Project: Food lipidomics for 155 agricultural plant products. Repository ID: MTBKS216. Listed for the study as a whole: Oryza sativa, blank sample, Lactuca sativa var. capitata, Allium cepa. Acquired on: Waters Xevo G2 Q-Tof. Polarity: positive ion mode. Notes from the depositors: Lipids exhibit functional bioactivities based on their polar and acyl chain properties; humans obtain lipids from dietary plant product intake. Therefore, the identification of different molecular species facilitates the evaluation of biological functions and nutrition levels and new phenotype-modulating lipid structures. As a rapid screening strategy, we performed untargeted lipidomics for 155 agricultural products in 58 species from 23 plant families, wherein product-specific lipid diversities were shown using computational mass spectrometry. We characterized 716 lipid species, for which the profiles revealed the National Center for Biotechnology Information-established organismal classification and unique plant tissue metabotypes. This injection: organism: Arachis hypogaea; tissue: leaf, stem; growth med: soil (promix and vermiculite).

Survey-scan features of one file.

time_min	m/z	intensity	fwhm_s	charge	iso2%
8.14	149.134	4.6e2	2	-	-
8.14	954.799	4.3e2	7	-	-
8.14	630.624	3.9e2	6	-	-
8.14	427.382	3.9e2	2	-	-
8.14	849.748	3.8e2	5	-	-
8.14	695.455	3.4e2	9	-	-
8.15	863.570	1.7e3	5	1	-
8.15	861.568	1.4e3	3	-	-
8.15	796.733	1.2e3	5	-	-
8.15	1068.345	1.2e3	6	1	-
8.15	895.544	6.3e2	4	-	-
8.15	850.783	4.9e2	5	-	-
8.15	171.150	4.5e2	10	-	-
8.15	851.695	4.3e2	6	-	-
8.15	1317.994	3.7e2	6	-	-
8.15	207.161	3.3e2	4	-	-
8.15	301.222	3.3e2	5	-	-
8.16	771.517	1.1e3	5	1	45
8.16	684.661	7.5e2	9	-	-
8.16	800.720	7.0e2	5	-	-
8.16	1317.015	6.0e2	3	-	-
8.16	1012.864	5.1e2	11	-	-
8.16	715.506	4.6e2	6	-	-
8.17	966.833	7.4e2	4	1	-
8.17	852.719	6.9e2	4	-	-
8.17	926.760	5.3e2	7	-	-
8.19	848.731	2.0e3	7	-	-
8.19	958.844	9.5e2	10	1	-
8.19	893.541	6.8e2	10	-	-
8.19	851.731	4.2e2	9	-	-
8.21	886.789	1.7e3	6	-	-
8.21	989.858	1.5e3	6	-	-
8.21	1002.870	1.1e3	5	1	-
8.21	894.707	9.2e2	4	-	-
8.21	893.685	8.1e2	6	-	-
8.21	902.781	5.1e2	7	-	-
8.21	747.614	4.7e2	6	-	-
8.21	961.813	4.2e2	7	-	-
8.21	947.795	3.8e2	4	-	-
8.21	850.768	3.3e2	12	-	-
8.23	942.816	1.6e3	7	1	-
8.23	946.809	7.6e2	9	-	-
8.23	714.509	7.4e2	9	-	-
8.23	809.747	5.3e2	6	-	-
8.23	1013.879	5.1e2	11	-	-
8.23	873.569	4.7e2	15	-	-
8.23	964.812	4.3e2	9	-	-
8.23	782.561	4.3e2	10	-	-
8.23	893.700	4.0e2	7	-	-
8.25	796.746	1.5e3	3	-	-
8.25	928.809	1.1e3	6	1	-
8.25	170.126	8.1e2	6	-	-
8.25	171.154	7.4e2	6	-	-
8.26	910.780	4.2e2	5	-	-
8.26	920.730	3.7e2	8	-	-
8.28	409.379	1.1e3	9	-	-
8.28	716.518	5.0e2	20	-	-
8.28	911.803	3.5e2	5	-	-
8.28	399.351	3.4e2	6	-	-
8.29	834.763	1.4e3	5	-	-
8.29	912.807	8.8e2	7	-	-
8.29	768.725	5.7e2	7	-	-
8.29	944.841	4.8e2	5	-	-
8.29	691.509	4.2e2	5	1	-
8.29	706.637	3.6e2	11	-	-
8.29	392.292	3.4e2	4	-	-
8.30	722.682	1.3e3	5	-	-
8.30	872.572	7.7e2	6	-	-
8.30	723.695	6.3e2	4	-	-
8.30	782.578	5.7e2	6	1	-
8.30	969.813	5.3e2	4	-	-
8.30	825.761	4.9e2	7	-	-
8.30	860.791	3.3e2	6	-	-
8.31	993.843	1.3e3	5	-	-
8.31	972.817	7.4e2	6	1	-
8.31	994.825	4.7e2	5	-	-
8.31	673.634	4.5e2	4	-	-
8.31	736.758	4.4e2	6	-	-
8.31	1308.924	3.4e2	8	-	-
8.32	537.438	1.4e3	4	-	-
8.32	301.218	8.5e2	8	-	-
8.32	872.606	8.2e2	11	-	-
8.32	535.433	7.1e2	13	-	-
8.32	774.713	5.4e2	7	-	-
8.33	992.836	1.0e3	5	-	-
8.33	758.578	7.9e2	11	-	-
8.33	1015.878	6.7e2	8	-	-
8.33	1028.883	5.6e2	5	-	-
8.33	747.597	4.2e2	6	-	-
8.33	836.748	4.0e2	10	-	-
8.33	1541.166	3.8e2	9	-	-
8.33	768.736	3.4e2	7	-	-
8.33	576.500	3.4e2	7	-	-
8.34	798.751	6.3e2	9	-	-
8.34	919.708	6.1e2	8	1	-
8.34	971.840	5.4e2	5	-	-
8.34	938.760	3.8e2	8	-	-
8.34	392.295	3.3e2	8	-	-
8.35	968.833	8.8e2	5	1	-
8.35	1007.863	5.6e2	5	1	-
8.35	938.805	4.6e2	3	-	-
8.35	432.458	4.4e2	6	-	-
8.35	575.506	3.8e2	8	-	-
8.35	955.825	3.5e2	3	-	-
8.37	903.742	1.5e3	7	1	29
8.37	751.707	1.0e3	4	-	-
8.37	1014.871	1.0e3	10	-	-
8.37	938.788	4.4e2	5	-	-
8.37	715.640	4.1e2	6	-	-
8.37	766.659	3.2e2	10	-	-
8.38	925.802	1.6e3	6	-	-
8.38	409.388	1.4e3	6	-	-
8.38	147.930	1.1e3	10	-	-
8.38	752.736	9.6e2	4	-	-
8.38	780.549	6.1e2	5	-	-
8.38	1014.884	4.9e2	6	-	-
8.39	860.773	1.3e3	4	-	-
8.39	690.508	1.2e3	6	-	-
8.39	713.689	3.8e2	7	-	-
8.41	170.130	1.2e3	20	-	-
8.41	749.611	7.6e2	3	-	-
8.41	139.124	7.2e2	4	-	-
8.42	936.779	1.3e3	11	-	-
8.42	1035.886	7.7e2	4	-	-
8.43	872.586	7.8e2	7	-	-
8.43	207.157	7.1e2	2	-	-
8.43	1202.327	6.8e2	4	-	-
8.43	862.764	5.5e2	4	-	-
8.43	759.580	5.5e2	6	-	-
8.43	838.784	4.9e2	3	-	-
8.43	977.810	4.6e2	11	-	-
8.43	928.829	4.2e2	9	-	-
8.43	546.513	3.9e2	5	-	-
8.43	391.284	1.7e3	19	-	-
8.43	994.823	1.1e3	4	-	-
8.43	973.862	1.1e3	3	1	-
8.43	125.109	6.3e2	6	-	-
8.43	714.517	4.6e2	4	-	-
8.43	976.834	4.5e2	4	-	-
8.43	691.493	4.3e2	3	-	-
8.43	722.711	3.8e2	5	-	-
8.44	1204.341	1.1e3	3	-	-
8.44	706.653	9.2e2	5	-	-
8.44	977.825	8.0e2	5	1	-
8.44	894.542	7.0e2	9	1	-
8.44	1202.337	5.0e2	5	-	-
8.44	782.549	4.9e2	3	-	-
8.44	979.836	4.8e2	5	-	-
8.44	913.794	4.2e2	5	-	-
8.44	301.209	3.6e2	3	-	-
8.44	872.779	3.3e2	3	-	-
8.45	865.579	6.9e2	5	-	-
8.45	888.794	5.6e2	3	-	-
8.45	918.802	4.6e2	3	-	-
8.45	691.521	4.0e2	5	-	-
8.45	139.122	3.6e2	7	-	-
8.46	477.443	8.4e2	3	-	-
8.46	690.496	5.1e2	6	-	-
8.47	853.736	1.8e3	2	-	-
8.47	949.793	8.1e2	4	-	-
8.47	904.831	6.1e2	5	-	-
8.47	870.694	6.1e2	5	-	-
8.47	979.874	4.2e2	7	1	-
8.47	861.764	3.3e2	3	-	-
8.47	922.812	3.2e2	5	-	-
8.48	815.742	9.2e2	5	-	-
8.48	918.823	9.1e2	8	1	-
8.48	852.783	9.0e2	9	-	-
8.48	837.769	8.2e2	3	-	-
8.48	877.818	7.7e2	5	-	-
8.49	862.782	1.2e3	6	-	-
8.49	1143.367	9.6e2	3	-	-
8.49	707.653	9.2e2	6	-	-
8.49	812.747	7.1e2	9	-	-
8.49	609.643	6.6e2	2	-	-
8.49	978.859	6.4e2	4	-	-
8.49	965.832	5.6e2	7	-	-
8.49	936.819	5.6e2	5	-	-
8.49	892.839	4.7e2	5	-	-
8.49	866.595	3.8e2	6	-	-
8.49	821.837	3.4e2	6	-	-
8.50	537.443	1.1e3	9	-	-
8.50	964.863	9.3e2	4	-	-
8.50	869.708	8.3e2	3	-	-
8.50	777.714	6.7e2	3	-	-
8.50	716.516	6.2e2	11	-	-
8.50	1142.365	5.7e2	6	-	-
8.50	427.381	5.3e2	3	-	-
8.50	967.859	5.2e2	3	-	-
8.50	930.828	3.2e2	5	-	-
8.50	853.729	1.9e3	3	1	-
8.50	1144.387	9.8e2	2	1	-
8.50	410.384	8.1e2	10	-	-
8.50	893.548	7.8e2	10	-	-
8.50	892.796	7.1e2	7	1	-
8.50	429.375	6.9e2	5	-	-
8.50	714.507	6.6e2	20	-	-
8.50	864.790	5.3e2	6	-	-
8.50	693.699	4.2e2	3	-	-
8.50	338.343	4.0e2	9	-	-
8.51	546.518	8.8e2	5	-	-
8.51	990.854	6.4e2	5	-	-
8.51	675.703	4.6e2	3	-	-
8.51	207.162	4.0e2	3	-	-
8.51	851.581	3.6e2	10	-	-
8.51	787.710	3.4e2	5	-	-
8.53	545.499	1.3e3	6	-	-
8.53	690.508	1.1e3	9	1	-
8.53	546.507	8.5e2	7	-	-
8.53	608.631	6.0e2	4	-	-
8.53	392.292	5.4e2	4	-	-
8.53	903.835	4.3e2	7	-	-
8.53	803.711	4.1e2	4	-	-
8.54	916.816	2.0e3	6	1	-
8.54	545.521	1.4e3	5	-	-
8.54	879.738	1.0e3	8	-	-
8.54	804.752	5.7e2	5	-	-
8.54	880.754	5.4e2	9	-	-
8.54	950.818	4.1e2	8	-	-
8.54	965.814	3.6e2	6	-	-
8.55	903.802	6.3e2	5	-	-
8.55	688.481	4.0e2	5	-	-
8.55	715.509	3.9e2	11	-	-
8.56	747.722	4.3e2	5	-	-
8.56	756.555	4.0e2	7	-	-
8.57	912.796	8.0e2	5	-	-
8.57	991.879	5.2e2	6	-	-
8.58	727.677	1.3e3	5	1	-
8.58	912.814	9.6e2	5	1	-
8.58	167.037	5.9e2	4	-	-
8.58	111.090	5.7e2	5	-	-
8.58	879.777	5.3e2	7	-	-
8.58	889.808	4.6e2	3	-	-
8.58	943.868	3.8e2	4	-	-
8.58	128.109	3.7e2	23	-	-
8.59	824.756	1.0e3	3	-	-
8.59	190.960	6.7e2	25	-	-
8.59	953.833	5.3e2	3	-	-
8.59	834.699	5.3e2	6	-	-
8.59	831.724	5.2e2	5	-	-
8.59	834.750	3.6e2	4	-	-
8.59	835.728	3.4e2	8	-	-
8.59	941.823	1.2e3	3	-	-
8.59	188.958	1.0e3	9	-	-
8.59	782.585	4.6e2	6	-	-
8.59	786.593	4.5e2	9	-	-
8.59	894.555	4.4e2	14	-	-
8.59	913.799	4.1e2	3	-	-
8.60	710.683	1.4e3	11	-	-
8.60	994.869	7.7e2	5	-	-
8.61	758.556	6.9e2	5	-	-
8.61	171.150	6.3e2	10	-	-
8.61	711.675	5.6e2	4	-	-
8.61	945.831	5.6e2	8	-	-
8.61	782.576	5.3e2	13	-	-
8.61	199.171	4.2e2	10	-	-
8.62	915.820	1.8e3	11	-	-
8.62	690.614	1.3e3	6	-	-
8.62	537.425	6.5e2	7	-	-
8.62	1036.915	5.5e2	5	-	-
8.62	898.784	4.3e2	5	-	-
8.62	251.186	4.1e2	5	-	-
8.62	878.822	3.7e2	7	-	-
8.64	872.573	1.1e3	15	-	-
8.64	922.836	3.9e2	7	-	-
8.64	658.645	3.8e2	4	-	-
8.64	1004.891	3.3e2	7	-	-
8.65	111.092	9.1e2	17	-	-
8.65	970.851	8.0e2	3	-	-
8.65	952.855	6.6e2	8	-	-
8.65	971.837	6.6e2	7	-	-
8.65	914.810	6.3e2	5	-	-
8.65	711.692	6.1e2	9	-	-
8.65	921.734	3.4e2	9	-	-
8.65	695.460	3.4e2	4	-	-
8.66	905.756	1.2e3	6	-	-
8.66	928.855	1.1e3	4	-	-
8.66	905.774	8.5e2	6	1	-
8.66	706.655	6.2e2	6	-	-
8.67	690.622	1.3e3	9	1	-
8.67	929.839	6.6e2	9	-	-
8.67	1145.961	5.4e2	4	-	-
8.67	842.766	4.2e2	6	-	-
8.67	392.290	3.6e2	8	-	-
8.68	190.959	7.0e2	7	-	-
8.68	711.683	5.2e2	5	-	-
8.68	968.845	4.6e2	6	-	-
8.68	850.802	4.5e2	4	-	-
8.68	981.873	4.5e2	5	-	-
8.68	1030.903	3.8e2	7	-	-
8.68	139.120	3.4e2	10	-	-
8.68	784.574	3.3e2	14	-	-
8.70	298.275	1.7e3	6	1	-
8.70	927.815	1.4e3	5	-	-
8.70	415.430	1.3e3	5	-	-
8.70	395.362	1.0e3	8	-	-
8.70	1020.862	7.7e2	4	-	-
8.70	714.494	7.5e2	4	-	-
8.70	171.143	4.4e2	7	-	-
8.71	690.502	1.2e3	3	-	-
8.71	914.818	8.6e2	5	-	-
8.71	188.962	7.3e2	5	-	-
8.71	695.477	3.3e2	4	-	-
8.71	916.806	3.3e2	4	-	-
8.72	754.730	6.6e2	5	-	-
8.72	939.807	5.9e2	5	-	-
8.73	802.737	8.9e2	4	1	-
8.73	705.639	8.9e2	7	-	-
8.73	688.478	3.6e2	3	-	-
8.73	754.741	3.4e2	5	-	-
8.74	953.863	4.5e2	2	-	-
8.74	777.724	4.4e2	2	-	-
8.74	708.669	4.1e2	1	-	-
8.74	888.826	4.0e2	3	-	-
8.74	950.818	3.6e2	3	-	-
8.74	1020.888	1.2e3	2	1	73
8.74	716.510	4.9e2	2	-	-
8.74	838.761	4.8e2	1	-	-
8.74	904.844	4.2e2	2	-	-
8.75	865.805	1.1e3	2	-	-
8.75	953.830	8.1e2	2	-	-
8.75	758.589	5.5e2	3	-	-
8.75	191.180	4.3e2	2	-	-
8.75	999.886	3.8e2	1	-	-
8.75	797.766	3.4e2	6	-	-
8.75	690.507	1.3e3	10	1	-
8.75	872.582	9.5e2	4	1	-
8.75	427.380	6.9e2	5	-	-
8.75	1053.672	5.7e2	3	-	-
8.75	748.671	5.6e2	6	-	-
8.75	978.842	4.3e2	2	-	-
8.75	338.344	3.5e2	3	-	-
8.76	700.699	1.9e3	2	1	-
8.76	865.794	1.1e3	4	-	-
8.76	803.753	6.6e2	7	-	-
8.76	938.834	5.7e2	3	-	-
8.76	190.963	5.6e2	2	-	-
8.76	691.503	4.5e2	4	-	-
8.76	993.859	4.2e2	9	-	-
8.76	866.816	1.6e3	4	-	-
8.76	938.814	1.2e3	6	-	-
8.76	537.440	8.2e2	7	-	-
8.76	1007.822	6.9e2	4	-	-
8.76	688.497	5.7e2	10	-	-
8.76	839.580	5.0e2	6	-	-
8.76	1016.884	3.5e2	3	-	-
8.77	952.839	1.1e3	7	-	-
8.77	483.491	9.5e2	3	-	-
8.77	188.958	6.3e2	3	-	-
8.77	1020.842	5.2e2	2	-	-
8.77	183.147	4.5e2	4	-	-
8.77	167.033	4.0e2	10	-	-
8.77	967.835	1.2e3	2	-	-
8.77	928.834	8.1e2	2	-	-
8.77	207.160	7.1e2	3	-	-
8.77	782.568	4.7e2	7	-	-
8.77	301.220	4.7e2	4	-	-
8.77	889.813	4.6e2	7	-	-
8.77	758.550	4.2e2	5	-	-
8.77	796.768	3.6e2	4	-	-
8.77	759.579	3.5e2	5	1	-
8.78	747.608	9.7e2	7	-	-
8.78	940.861	6.7e2	3	-	-
8.78	999.866	6.0e2	3	-	-
8.78	994.836	4.6e2	2	-	-
8.78	1277.319	4.6e2	2	-	-
8.78	888.772	4.2e2	5	-	-
8.79	536.443	1.3e3	8	-	-
8.79	874.787	6.9e2	4	-	-
8.79	1054.695	3.5e2	8	1	-
8.80	932.637	1.3e3	5	1	-
8.80	930.637	1.1e3	3	-	-
8.80	190.958	1.0e3	4	-	-
8.80	111.092	9.5e2	15	-	-
8.80	893.541	6.3e2	5	-	-
8.80	716.538	5.8e2	5	1	-
8.81	758.566	7.2e2	12	-	-
8.81	680.639	4.4e2	4	-	-
8.81	693.627	3.7e2	4	-	-
8.81	932.770	3.5e2	5	-	-
8.81	114.093	3.5e2	5	-	-
8.82	967.844	1.8e3	6	-	-
8.82	868.798	1.0e3	5	1	-
8.82	968.863	9.8e2	5	-	-
8.82	865.773	4.5e2	3	-	-
8.82	970.870	3.5e2	5	-	-
8.83	929.626	1.6e3	6	-	-
8.83	864.812	5.1e2	5	-	-
8.83	129.102	4.8e2	7	-	-
8.83	846.723	4.8e2	6	-	-
8.83	219.176	4.6e2	5	-	-
8.84	1006.871	1.2e3	8	-	-
8.84	871.550	7.0e2	2	-	-
8.84	691.511	6.8e2	10	-	-
8.84	998.870	6.2e2	2	-	-
8.84	888.808	6.0e2	5	1	-
8.84	910.811	5.1e2	4	1	-
8.84	167.036	4.9e2	6	-	-
8.84	1008.881	3.9e2	5	-	-
8.84	810.751	3.2e2	4	1	-
